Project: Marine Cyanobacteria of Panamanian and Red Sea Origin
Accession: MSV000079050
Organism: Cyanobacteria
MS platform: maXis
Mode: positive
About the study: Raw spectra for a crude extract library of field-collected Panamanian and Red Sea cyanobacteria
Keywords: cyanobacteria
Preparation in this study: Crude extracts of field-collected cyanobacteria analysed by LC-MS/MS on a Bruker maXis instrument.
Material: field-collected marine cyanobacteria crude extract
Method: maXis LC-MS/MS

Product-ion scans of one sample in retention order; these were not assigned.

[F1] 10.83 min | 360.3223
85.0978[0.046], 105.0701[0.303], 106.0723[0.051], 120.0784[0.055], 122.0952[0.054], 149.0260[0.086], 283.2493[0.063], 299.2422[0.043], 341.3071[0.043], 360.3250[1.000].

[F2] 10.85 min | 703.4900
109.1045[0.047], 147.0780[0.059], 371.0883[0.051], 421.1322[0.049], 426.1244[0.046], 475.3812[0.049], 699.4694[0.050], 700.4702[0.114], 701.4673[0.062], 703.4961[1.000].

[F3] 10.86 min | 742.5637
157.0984[0.172], 184.0684[0.294], 311.2950[1.000], 312.2965[0.344], 313.2945[0.188], 360.3292[0.216], 416.2248[0.168], 417.2285[0.172], 740.5593[0.232], 742.5742[0.821].

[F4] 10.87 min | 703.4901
260.2412[0.034], 264.1670[0.036], 329.0762[0.045], 357.0728[0.035], 421.1215[0.049], 425.1174[0.106], 555.2976[0.032], 699.4570[0.037], 701.4742[0.039], 703.4955[1.000].

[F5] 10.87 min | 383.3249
144.1015[0.228], 145.1033[0.193], 157.0982[0.222], 184.1217[0.154], 282.3163[0.146], 325.2880[0.158], 365.3237[0.346], 366.3256[0.255], 381.3062[0.342], 383.3217[1.000].

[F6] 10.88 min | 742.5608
311.2950[1.000], 312.2946[0.473], 382.3065[0.437], 416.2261[0.190], 417.2238[0.228], 722.5539[0.380], 725.5409[0.232], 740.4926[0.243], 740.5818[0.324], 742.5704[0.919].

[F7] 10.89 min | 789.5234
184.0765[0.169], 227.2059[0.178], 313.2730[0.102], 338.1670[0.135], 432.2297[0.098], 455.2957[0.102], 786.5863[0.131], 787.5160[0.298], 787.6100[0.125], 789.5334[1.000].

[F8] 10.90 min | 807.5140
184.0709[0.119], 227.1998[0.112], 311.2934[0.102], 313.2709[0.073], 333.2054[0.114], 497.3054[0.124], 498.3107[0.144], 805.5035[0.116], 805.6129[0.066], 807.5201[1.000].

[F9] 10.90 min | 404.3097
163.1484[0.085], 301.1729[0.109], 360.3250[0.163], 384.3324[0.194], 399.3072[0.087], 401.3026[0.095], 401.3416[0.136], 402.2136[0.086], 402.3400[0.163], 404.3121[1.000].

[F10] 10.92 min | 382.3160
121.1007[0.197], 144.1026[1.000], 173.1320[0.309], 220.8325[0.137], 244.7980[0.143], 255.2162[0.254], 299.2705[0.141], 308.3000[0.455], 309.2974[0.194], 365.3224[0.137].

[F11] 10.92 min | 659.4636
298.3078[0.159], 299.3156[0.071], 510.2817[0.047], 655.2980[0.044], 656.3079[0.151], 656.4855[0.053], 657.3027[0.067], 657.4599[0.093], 657.5291[0.046], 659.4684[1.000].

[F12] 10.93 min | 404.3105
147.1157[0.100], 360.3241[0.118], 361.3282[0.105], 383.3270[0.160], 384.3388[0.129], 401.3038[0.094], 401.3413[0.108], 402.3033[0.100], 402.3455[0.157], 404.3131[1.000].

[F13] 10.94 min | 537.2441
311.2961[0.091], 435.1857[0.166], 449.1992[0.125], 463.2106[0.104], 475.2087[0.165], 493.2554[0.100], 507.2622[0.098], 508.2089[0.112], 535.2678[0.219], 537.2486[1.000].

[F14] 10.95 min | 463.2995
194.0955[0.060], 284.2673[0.055], 297.1549[0.079], 320.1525[0.069], 361.3280[0.119], 363.3399[0.088], 375.2493[0.054], 421.3041[0.072], 460.2590[0.057], 463.3025[1.000].

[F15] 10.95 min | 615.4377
121.1029[0.067], 253.1072[0.060], 305.1655[0.057], 338.7378[0.049], 596.4620[0.055], 612.5192[0.227], 613.3307[0.079], 613.4430[0.125], 613.5230[0.093], 615.4429[1.000].

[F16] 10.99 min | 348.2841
155.1352[0.093], 178.1590[0.093], 249.2207[0.080], 262.2308[0.082], 290.0732[0.090], 301.2139[0.109], 331.1775[0.087], 331.2933[0.082], 346.2848[0.053], 348.2869[1.000].

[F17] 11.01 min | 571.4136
123.1203[0.073], 138.0973[0.049], 287.1439[0.099], 409.2177[0.138], 551.5028[0.062], 565.4020[0.052], 569.3083[0.053], 569.3593[0.061], 569.4010[0.060], 571.4189[1.000].

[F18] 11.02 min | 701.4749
277.2218[0.110], 323.0598[0.098], 359.0860[0.092], 378.2427[0.116], 391.1132[0.259], 393.1311[0.107], 423.1397[0.090], 682.4905[0.095], 699.4691[0.207], 701.4843[1.000].

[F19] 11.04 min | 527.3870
175.1535[0.039], 177.9361[0.040], 254.1384[0.045], 319.2455[0.041], 360.1949[0.039], 435.8217[0.043], 525.2999[0.065], 525.3566[0.046], 525.3818[0.049], 527.3901[1.000].

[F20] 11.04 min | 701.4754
159.0789[0.113], 227.1942[0.073], 324.2864[0.095], 391.1123[0.077], 535.3367[0.084], 682.5002[0.100], 699.3458[0.102], 699.4457[0.155], 699.4854[0.109], 701.4792[1.000].

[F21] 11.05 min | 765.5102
145.1037[0.142], 184.0721[0.232], 236.1468[0.143], 313.2725[1.000], 347.2252[0.157], 474.3819[0.157], 545.4230[0.184], 586.4468[0.138], 603.4657[0.164], 763.5485[0.192].

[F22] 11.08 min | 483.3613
105.0686[0.068], 114.0728[0.047], 165.0930[0.045], 201.0582[0.056], 307.1104[0.045], 362.2776[0.044], 386.3440[0.074], 481.2563[0.105], 481.4448[0.083], 483.3658[1.000].

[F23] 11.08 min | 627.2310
313.2717[0.114], 465.3510[0.099], 567.2164[0.344], 568.2203[0.168], 569.2162[0.120], 570.2049[0.095], 624.5245[0.128], 625.2874[0.110], 625.5159[0.114], 627.2371[1.000].

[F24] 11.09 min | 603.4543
313.2755[0.253], 460.2296[0.281], 461.2292[0.390], 547.2696[1.000], 548.2719[0.227], 575.2677[0.172], 579.2913[0.207], 585.4485[0.218], 601.4135[0.163], 601.4468[0.188].

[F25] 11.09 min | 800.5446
184.0730[0.845], 313.2740[1.000], 497.3084[0.798], 569.3289[0.386], 679.4063[0.368], 719.4391[0.597], 759.4655[0.562], 797.5556[0.406], 798.5363[0.474], 800.5380[0.380].

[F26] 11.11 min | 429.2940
135.1199[0.077], 161.1045[0.075], 194.1250[0.075], 327.3514[0.120], 369.2737[0.158], 404.2618[0.073], 411.3613[0.075], 413.3390[0.126], 427.3506[0.429], 429.2979[1.000].

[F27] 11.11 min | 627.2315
298.3057[0.116], 313.2708[0.117], 466.3623[0.141], 494.1909[0.136], 567.2114[0.541], 568.2165[0.261], 569.2170[0.201], 624.2953[0.208], 624.5137[0.263], 627.2377[1.000].

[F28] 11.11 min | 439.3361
140.9517[0.072], 145.1059[0.069], 181.1231[0.072], 193.1911[0.075], 256.2650[0.075], 321.2419[0.076], 335.2628[0.118], 407.3387[0.069], 437.2318[0.121], 439.3402[1.000].

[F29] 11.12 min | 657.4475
121.1005[0.089], 323.2419[0.075], 378.2270[0.074], 381.1290[0.083], 385.2416[0.074], 612.4730[0.076], 639.2599[0.092], 654.4270[0.092], 655.4476[0.284], 657.4534[1.000].

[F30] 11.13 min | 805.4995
383.1679[0.119], 497.3082[0.267], 498.3127[0.112], 569.3267[0.159], 679.4061[0.158], 719.4338[0.368], 720.4462[0.133], 787.4963[0.091], 803.5496[0.116], 805.5056[1.000].
